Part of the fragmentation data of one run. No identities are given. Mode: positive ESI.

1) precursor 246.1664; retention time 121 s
intense, 40-100%:
79.0508 85.0266 86.0973 90.9770 99.0753 111.0787 121.1037 132.0300 145.0800 171.0406 181.0531 185.1222 187.0008 188.1074 199.1199 200.1218 212.1206 216.0664 227.0743 230.9626 246.1671
moderate, 10-40%:
187.0607

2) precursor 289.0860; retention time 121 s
intense, 40-100%:
139.0502 144.1059 157.0941 165.0475 176.0490 178.0051 179.0822 183.0941 188.1265 213.0608 219.0195 219.1167 226.0767 237.1557 249.1458 253.9665 256.0928 262.0865 264.9879 265.0267 270.0889 279.0887

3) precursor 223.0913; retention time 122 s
intense, 40-100%:
223.0934
moderate, 10-40%:
110.0699
faint, 0-10%:
97.9670 120.0895 123.0343 125.9834 127.9772 139.9575 149.1016 151.0052 159.1010 160.0237 166.1180 179.0847 179.1061 182.9513 183.0563 183.0991 201.0087 205.0868 206.0998 210.1367

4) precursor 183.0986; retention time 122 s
intense, 40-100%:
183.0982
moderate, 10-40%:
97.9702 109.1074 123.0816 131.9705 137.0924 141.9571 149.1012 159.9681 161.0626 165.0905 171.0718
faint, 0-10%:
113.9658 116.9693 138.0966 141.0900 146.1150 150.0773 155.0998 159.0809 161.9659 173.0585

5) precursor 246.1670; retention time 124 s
intense, 40-100%:
246.1684
moderate, 10-40%:
86.0620 97.1002 124.0097 132.0302 137.0927 144.1011 157.0790 157.1090 159.0884 162.9142 187.1001 188.0702 189.0584 191.0751 196.0731 209.1108 211.1328 224.0343 226.0855 234.0639 241.0083

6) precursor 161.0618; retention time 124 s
intense, 40-100%:
161.0647
moderate, 10-40%:
97.0276 100.0363 100.9901 109.0429 117.9810 135.9834 137.0321 138.0591 139.0491 141.0876 141.9614 143.9923 149.0501 155.0403 156.9917
faint, 0-10%:
142.0964 143.9577 151.0859

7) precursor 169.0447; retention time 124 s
intense, 40-100%:
123.0766 141.0537 150.8732 158.0659 159.0658 169.0482
moderate, 10-40%:
107.0816 109.0242 109.0648 111.0262 111.0442 125.9878 126.9929 127.9884 129.0579 137.0298 141.0994 146.0596 147.0040 155.0130 155.0428 167.0684

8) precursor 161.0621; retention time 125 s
intense, 40-100%:
161.0633
moderate, 10-40%:
88.0228 97.9630 97.9866 98.0201 115.9684 117.9776 120.0327 123.0364 126.0447 136.0530 138.0427 141.0875 142.0964 142.9660 143.9601 145.0182 147.0546
faint, 0-10%:
101.0041 137.0577 138.0193 158.1009

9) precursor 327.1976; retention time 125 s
intense, 40-100%:
89.0593 97.1080 103.0789 133.0894 137.0577 145.9201 152.0513 159.0959 167.0731 212.0914 239.0595 246.0865 258.0423 268.0711 280.1683 281.1634 283.1721 285.2801 288.0703 303.2254 304.1202 327.1934

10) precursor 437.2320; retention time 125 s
intense, 40-100%:
437.2347
moderate, 10-40%:
222.0873 223.0876 237.1076 281.0203 283.1596 302.1624 323.1268 388.2014 394.1159 407.0068
faint, 0-10%:
203.0453 245.1133 251.0827 261.0048 265.1367 269.0071 281.1304 326.9726 367.0176 408.3168 421.1690

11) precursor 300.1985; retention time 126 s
intense, 40-100%:
89.0585 268.0695 283.1737
moderate, 10-40%:
101.0602 109.1011 111.1144 153.0543 163.8989 183.0806 184.0675 209.0936 232.0557 239.1497 248.0762 264.0846 265.0558 267.1661 276.2664 279.1020 282.0790 283.2040 284.1640

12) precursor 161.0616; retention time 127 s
intense, 40-100%:
139.0496 161.0629
moderate, 10-40%:
106.0338 111.0305 111.0808 117.9746 118.0668 126.0438 129.0353 138.0404 141.0923 141.9565 147.0525 148.0556 149.0191 149.0453 159.0609
faint, 0-10%:
118.9949 125.0981 137.0676 139.8822 143.9530

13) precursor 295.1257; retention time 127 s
intense, 40-100%:
120.0784 136.0750 166.0851 167.0873 232.0958 278.1019 282.1225 295.1240
moderate, 10-40%:
104.0593 107.0425 113.0698 130.0495 139.9716 168.0835 191.0807 206.1113 219.1579 233.0633 239.1212 254.8998 255.1381 260.0509

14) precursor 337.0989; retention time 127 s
intense, 40-100%:
223.0963 290.0567 335.1648
moderate, 10-40%:
137.0601 171.0145 186.1227 201.0454 224.1040 227.0622 244.0490 247.1649 268.0517 268.0835 275.1296 290.1550 293.2107 297.1498 311.1823 315.0597 318.0732 322.1717 335.2245

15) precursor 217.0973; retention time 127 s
intense, 40-100%:
144.0783 217.1003
moderate, 10-40%:
121.0664 138.1317 145.0775 156.0954 165.1267 171.0275 176.0693 177.0531 181.1320 183.1017 184.0135 188.0582 193.0030 195.0545 195.0990 196.1283 198.1409 200.1217 201.1088 204.1018

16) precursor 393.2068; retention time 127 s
intense, 40-100%:
393.2096
moderate, 10-40%:
195.0865
faint, 0-10%:
98.0635 190.1107 197.0749 226.1064 233.0815 235.9923 251.0946 252.1048 266.1520 267.1563 268.0679 269.1149 282.0689 283.0759 285.1054 328.1109 355.1956 358.1687 374.1769 382.6649

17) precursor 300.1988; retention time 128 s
intense, 40-100%:
283.1745
moderate, 10-40%:
89.0606 133.0856 169.0188 179.0927 185.0794 188.0718 201.0453 203.1078 207.9985 212.1204 216.9448 225.1319 238.0820 261.2107 268.0683 273.0668 279.1118 281.1338 284.1775 295.0777 300.1970

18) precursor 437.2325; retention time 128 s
intense, 40-100%:
437.2321
moderate, 10-40%:
223.0938
faint, 0-10%:
103.0365 199.0945 205.0725 211.0435 213.1187 215.0202 224.1028 237.1617 251.1293 277.1038 278.1086 335.6559 345.0590 359.9941 368.1930 390.8568 391.1008 408.6709 417.2165 434.5314

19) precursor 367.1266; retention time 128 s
intense, 40-100%:
321.1215
moderate, 10-40%:
116.0649 187.1422 189.0454 197.1307 205.0383 213.0810 221.0800 227.0921 233.0706 242.9929 250.0959 259.2266 261.1496 277.1013 280.0469 292.0837 317.0587 317.1934 322.1282 349.0521 365.1484

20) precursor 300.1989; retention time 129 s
intense, 40-100%:
283.1736
moderate, 10-40%:
89.0590 123.0761 133.0836 137.0585 171.0560 171.1002 186.0872 221.0444 230.0437 231.0469 239.1252 239.2354 256.9914 259.1367 277.0770 283.1192 283.2398 284.1669 284.1918 285.0615 290.0292

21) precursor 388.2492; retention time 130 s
intense, 40-100%:
265.1632 371.2289
moderate, 10-40%:
132.1053 133.0862 135.0658 143.1064 171.1002 195.0899 197.0859 216.0632 220.0660 226.1122 227.0889 240.0605 241.0607 241.1039 246.0645 253.1802 279.0617 330.1253 352.1374 386.2664

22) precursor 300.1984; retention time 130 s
intense, 40-100%:
283.1736
moderate, 10-40%:
89.0572 110.0594 116.0648 121.0321 129.0533 133.0860 161.0625 171.0456 173.0557 177.1116 192.0281 202.0454 223.0897 239.2380 240.2457 259.1464 268.0597 276.0512 277.0706 282.0855 284.1746

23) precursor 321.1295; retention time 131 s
intense, 40-100%:
321.1298
moderate, 10-40%:
91.0130 142.0584 174.0678 178.0819 181.1252 183.0831 195.0822 196.0953 201.1131 203.1162 205.0866 216.0311 239.0287 240.0113 240.1223 261.1334 293.1730 293.9710 297.1050 303.1413 319.1438

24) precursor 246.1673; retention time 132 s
intense, 40-100%:
246.1706
moderate, 10-40%:
85.0299 132.0271 187.0950 204.0506 222.9751 223.0464 234.0336 235.0974
faint, 0-10%:
86.0991 101.0062 102.0570 103.0789 107.0672 163.1176 164.0645 189.0557 214.0495 218.0838 224.0522 227.0712 229.1338

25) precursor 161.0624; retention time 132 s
intense, 40-100%:
161.0623
moderate, 10-40%:
139.0527 143.0695 148.0578
faint, 0-10%:
89.0097 97.0649 97.9709 100.9908 115.0679 116.0435 117.0352 119.0275 121.0795 125.0069 126.0437 135.9463 137.0298 138.0288 141.9644 143.9673 146.0211 147.0499

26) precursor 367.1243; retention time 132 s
intense, 40-100%:
321.1221
moderate, 10-40%:
182.0506 182.0882 183.1013 189.0435 223.0583 233.0654 277.0946 289.0847 315.1021 322.1259 323.1290 337.0978 342.0673 352.1714 365.1425 367.1261
faint, 0-10%:
141.0143 237.1188 278.1096 304.1204 350.1128

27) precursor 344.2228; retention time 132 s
intense, 40-100%:
110.0971 133.0842 177.1087 185.0787 327.2022 344.2211
moderate, 10-40%:
89.0596 117.0727 145.0751 153.0571 181.0573 184.0729 195.0878 217.1179 223.0524 248.1076 249.1463 283.1780 291.1831 310.1895 327.2380 328.2066

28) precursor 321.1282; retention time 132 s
intense, 40-100%:
84.9670 127.0019 143.0643 174.0443 195.0765 201.1167 205.1238 207.0724 211.0493 213.1188 232.1739 238.9981 267.1954 277.1138 283.1162 285.0853 285.2029 297.1532 301.0910 314.1842 315.0562 319.1372

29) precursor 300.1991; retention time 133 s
intense, 40-100%:
283.1738
moderate, 10-40%:
89.0606 133.0846 177.1124 230.1042 257.0713 259.0638 265.1626 268.0720 284.1798 300.1995
faint, 0-10%:
109.8800 145.0535 183.1371 191.1218 200.0616 233.0754 253.0758 258.0605 281.1237 284.0288 285.1759

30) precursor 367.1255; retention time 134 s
intense, 40-100%:
321.1211
moderate, 10-40%:
189.0415 206.0769 233.0661 251.0778 277.0999 278.0886 322.1210 365.1597
faint, 0-10%:
93.0695 136.0785 169.0809 176.0983 195.0862 207.0573 207.1010 297.8397 308.1526 321.1721 349.1004 351.1710 358.2026

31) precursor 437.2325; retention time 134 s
intense, 40-100%:
437.2350
moderate, 10-40%:
195.0883
faint, 0-10%:
86.0953 120.0807 139.0454 149.0865 184.1025 198.0511 227.0981 235.0454 239.1549 241.1395 245.0666 265.1399 267.1205 277.0706 279.0983 306.6801 313.0527 326.1095 380.2548 421.1580

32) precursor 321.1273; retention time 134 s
intense, 40-100%:
319.1380 321.1319
moderate, 10-40%:
112.8518 116.0691 141.0828 144.1058 149.0404 167.0452 185.0814 185.1031 197.0581 201.1328 217.0767 239.1334 248.1200 259.1947 261.1296 263.0699 267.0717 303.1422 315.0560 315.0807

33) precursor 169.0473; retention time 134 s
intense, 40-100%:
85.9587 99.0276 109.0637 141.0528 152.0341 166.0589 169.0504
moderate, 10-40%:
93.0368 95.0848 111.0430 115.0166 123.0784 130.0161 135.0427 137.1043 139.0477 143.9959 146.9630 147.0511 151.0784 152.0685 153.0862

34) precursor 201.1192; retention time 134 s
intense, 40-100%:
140.1038 158.1183 160.0538 165.1318 167.0735 175.0290 183.0990 189.0583 193.0499 196.0285 201.1224
moderate, 10-40%:
111.1122 114.9745 120.0960 128.9539 138.0989 144.0676 149.1838 153.0148 158.9855 159.1176 185.0922

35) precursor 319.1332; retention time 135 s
intense, 40-100%:
319.1372
moderate, 10-40%:
159.1068 201.1115 261.1238
faint, 0-10%:
83.0479 105.0136 121.0620 130.0547 132.1007 139.0736 140.0493 143.0651 146.0572 159.1286 167.0864 203.0539 210.0876 262.0605 281.0970 289.0913 294.3295 312.8556

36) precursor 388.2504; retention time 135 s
intense, 40-100%:
133.0811 195.0927 371.2209
moderate, 10-40%:
112.1257 141.0686 152.0464 159.1110 167.0247 177.1104 177.1378 185.0801 193.0942 203.0511 219.0536 231.0622 240.1213 255.1440 257.0969 266.0514 298.1661 353.0728 372.2292

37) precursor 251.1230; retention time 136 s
intense, 40-100%:
251.1243
moderate, 10-40%:
171.0328 190.0121 196.0789 204.0593 231.0958
faint, 0-10%:
124.0719 130.9870 141.0262 142.0610 156.1054 162.1304 169.1122 180.0824 188.1129 193.0833 196.1068 198.0430 221.0211 228.1012 233.0817 234.1312

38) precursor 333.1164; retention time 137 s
intense, 40-100%:
167.0680 333.1157
moderate, 10-40%:
122.0341 130.0661 139.0408 144.0678 153.0544 173.1267 185.0248 193.0391 201.0286 217.0399 229.0701 240.0702 241.1476 242.0548 247.0618 275.1141 303.1255 310.9719 315.1341 331.1790

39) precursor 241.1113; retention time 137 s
intense, 40-100%:
181.0822
moderate, 10-40%:
79.0208 85.0331 85.0625 107.0879 121.1015 123.0410 137.0579 161.1158 169.0837 183.0482 196.0817 197.1253 197.1477 202.1646 203.1052 205.0898 212.1293 219.0578 219.2346 233.1455 241.1111

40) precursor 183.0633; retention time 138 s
intense, 40-100%:
91.0131 97.9696 113.0656 119.0775 123.0802 125.9834 126.0415 128.0358 137.1021 139.0525 140.1106 141.9579 143.1423 143.9592 145.9322 154.0605 155.0403 158.9906 159.9704 161.0633 162.0467 165.0889

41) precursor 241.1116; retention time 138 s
intense, 40-100%:
83.0262 121.0648 181.0584 181.0863 188.1019 195.0629 197.1284 201.0313 201.1818 213.0578 217.0373 223.0494 233.0117 241.1076
moderate, 10-40%:
135.1214 137.0648 167.0350 179.0262 182.0829 212.1031 216.0634 220.0899

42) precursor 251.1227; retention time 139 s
intense, 40-100%:
251.1247
faint, 0-10%:
85.0992 86.0972 121.0402 127.0423 129.1032 130.0706 173.0376 180.0770 181.0585 185.0761 193.1275 195.0935 198.1241 204.0564 208.0675 209.0706 219.0637 228.0590 235.1310 240.0917 248.9799

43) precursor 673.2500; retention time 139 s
intense, 40-100%:
195.0870
moderate, 10-40%:
185.0804 196.0891 299.1087
faint, 0-10%:
117.1007 144.0677 175.0304 177.0478 205.0384 209.0785 218.0691 225.1081 257.1736 295.1463 323.1512 434.7682 461.1043 479.1718 488.1225 522.0124 536.0978 593.1654

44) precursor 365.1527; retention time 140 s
intense, 40-100%:
363.1606 365.1560
moderate, 10-40%:
121.0420 131.0485 151.1056 169.1018 169.1691 171.9920 181.0397 195.0351 207.0811 217.0974 222.1943 237.0913 261.1626 270.1086 278.1818 288.0807 303.0767 334.0901 347.2142 350.1874

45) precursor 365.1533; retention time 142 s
intense, 40-100%:
365.1560
moderate, 10-40%:
185.0787 363.1572
faint, 0-10%:
111.0850 138.0708 154.0580 156.0207 162.0745 165.9922 167.0684 167.0859 199.0748 200.0757 213.0751 232.1011 245.0168 261.0370 272.1073 308.9848 314.1665 322.1038 359.1261

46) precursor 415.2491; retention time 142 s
intense, 40-100%:
133.0843 177.1108 184.0736 328.2010
moderate, 10-40%:
89.0604 133.1115 170.0995 177.1590 195.0266 197.0581 211.0537 222.1421 243.1286 265.1866 276.1009 331.0773 349.1811 352.1580 369.1349 371.1125 371.2260 408.1118

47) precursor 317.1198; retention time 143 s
intense, 40-100%:
194.0576 197.0843 204.0739 209.0795 227.0888 263.0858 281.1009
moderate, 10-40%:
175.0382 177.0542 178.0580 184.0738 185.0842 189.0564 196.0704 198.0859 199.0552 221.0751 223.0524 259.1221 267.0360 272.1501 309.1143

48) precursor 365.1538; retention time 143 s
intense, 40-100%:
363.1621 365.1570
moderate, 10-40%:
139.0468 167.0683 251.1483 253.0443 305.1588 345.1344 346.1518
faint, 0-10%:
169.0370 171.1056 179.0448 184.0810 185.1342 187.0225 197.0799 223.0643 231.0593 252.1302 256.1023 265.1595 272.0844

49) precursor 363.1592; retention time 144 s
intense, 40-100%:
363.1624
moderate, 10-40%:
167.0653 305.1545
faint, 0-10%:
121.0358 125.0959 193.0860 202.1334 223.0614 234.0793 239.2413 243.0923 244.0832 277.1636 288.0570 301.1424 306.2079 317.1014 318.0610 318.1726 347.1474 361.1488 361.2604

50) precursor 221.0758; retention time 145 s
intense, 40-100%:
176.0667 197.1029 198.0905 221.0791
moderate, 10-40%:
101.1042 105.0300 110.0679 144.0510 148.9943 155.0676 161.0627 161.0930 168.0603 175.0304 175.1489 178.0927 187.0661 197.0808 201.0426 204.0791 209.0677 216.0452

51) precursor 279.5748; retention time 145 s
intense, 40-100%:
97.1022 103.0365 127.0401 138.0919 142.0752 147.0692 149.0818 151.0713 178.0715 185.0139 197.0498 201.0137 201.0319 205.0754 206.0856 216.0518 223.0871 234.1037 259.0593 268.0674 269.1542 270.0791

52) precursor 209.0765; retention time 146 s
intense, 40-100%:
193.1312 209.0791
moderate, 10-40%:
137.0765 138.0849 139.0314 145.0512 151.0615 164.0748 164.0962 165.1217 169.0474 169.0655 169.1302 171.0588 184.0217 185.0870 191.0710 192.0752 194.1367 199.1170 199.2069 200.0927

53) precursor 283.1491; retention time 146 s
intense, 40-100%:
283.1501
moderate, 10-40%:
87.0434 110.0658 114.0624 132.1009 139.0807 150.0968 151.1496 185.1167 209.0821 229.1031 261.0597 265.1373 266.1444 267.1532 277.0775
faint, 0-10%:
82.0228 86.0953 111.1207 154.1248 177.1299 273.7152

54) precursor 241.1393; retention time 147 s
intense, 40-100%:
241.1378
moderate, 10-40%:
84.0412 86.0972 95.0577 107.0961 113.0381 115.0871 119.0970 123.1226 132.0971 133.0575 137.0998 138.0990 165.0501 186.0603 201.9834 219.0548 219.1288 221.0595 225.1230 228.1131 239.1213

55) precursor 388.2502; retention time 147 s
intense, 40-100%:
371.2283
moderate, 10-40%:
89.0583 133.0829 207.1370 208.1430 372.2311 373.2361 388.2497
faint, 0-10%:
135.0984 161.0324 161.1283 173.0245 191.1385 195.0351 215.0788 221.1385 227.1163 316.1665 351.1229 354.2176 371.6997 373.1669

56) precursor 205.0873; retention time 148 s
intense, 40-100%:
205.0901
moderate, 10-40%:
141.0887 183.0762
faint, 0-10%:
86.0935 101.1062 107.0837 118.9798 119.9718 158.1135 161.0703 163.0312 166.0719 168.0243 173.1113 174.0497 176.0588 178.1247 181.0620 182.9837 187.1015 188.0365 194.0857

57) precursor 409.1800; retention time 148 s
intense, 40-100%:
407.1888 409.1840
moderate, 10-40%:
139.0474 186.0413 198.0009 209.0735 209.1098 250.0772 251.1259 268.0877 305.2113 407.2584
faint, 0-10%:
154.0582 239.1244 246.0524 274.0875 276.1375 319.0679 325.0791 347.1660 359.2412 390.1177

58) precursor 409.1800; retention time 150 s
intense, 40-100%:
409.1823
moderate, 10-40%:
407.1910
faint, 0-10%:
121.0663 139.0665 169.0111 182.0882 199.0607 205.0914 208.1047 209.0777 234.0853 253.0695 281.0737 299.1257 301.0806 320.1742 349.1835 350.1741 362.1876 389.2216 392.7832 407.2723

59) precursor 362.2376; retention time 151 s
intense, 40-100%:
362.2429
moderate, 10-40%:
251.0031
faint, 0-10%:
119.0514 123.0828 179.0368 189.1213 193.0804 201.1272 203.0709 209.0807 210.1222 217.0738 233.0754 276.1439 290.7993 308.7714 325.1937 327.0878 331.1280 341.9678 345.2401 346.2058

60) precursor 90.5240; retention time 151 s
intense, 40-100%:
79.0162 88.0206
moderate, 10-40%:
88.0023

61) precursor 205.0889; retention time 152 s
intense, 40-100%:
205.0898
moderate, 10-40%:
131.1145 139.0196 141.0910 145.0683 151.1104 159.0533 159.1017 161.0594 161.1358 163.0692 165.0525 175.0803 183.0763 184.1079 191.0531 198.0679
faint, 0-10%:
125.0357 159.1403 161.0272 165.1369 187.0972

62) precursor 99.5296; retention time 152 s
intense, 40-100%:
79.0189 88.0004 91.0928 96.8689 97.1217
moderate, 10-40%:
90.1209

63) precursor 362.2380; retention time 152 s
intense, 40-100%:
362.2406
faint, 0-10%:
102.0911 116.0670 130.0478 140.0422 145.0990 163.0696 168.0680 217.1060 224.0849 231.1711 240.0668 244.0737 246.0958 247.1389 251.1210 257.0043 260.1502 261.0626 278.2745 301.1876 341.0814

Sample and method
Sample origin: Homo sapiens
Mass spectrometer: maXis
Time: 4 months after first collection (Time2)
Extract: ethanol-water (1:1)
Method: maXis Impact, ESI positive
Material: hand skin swab
Dataset: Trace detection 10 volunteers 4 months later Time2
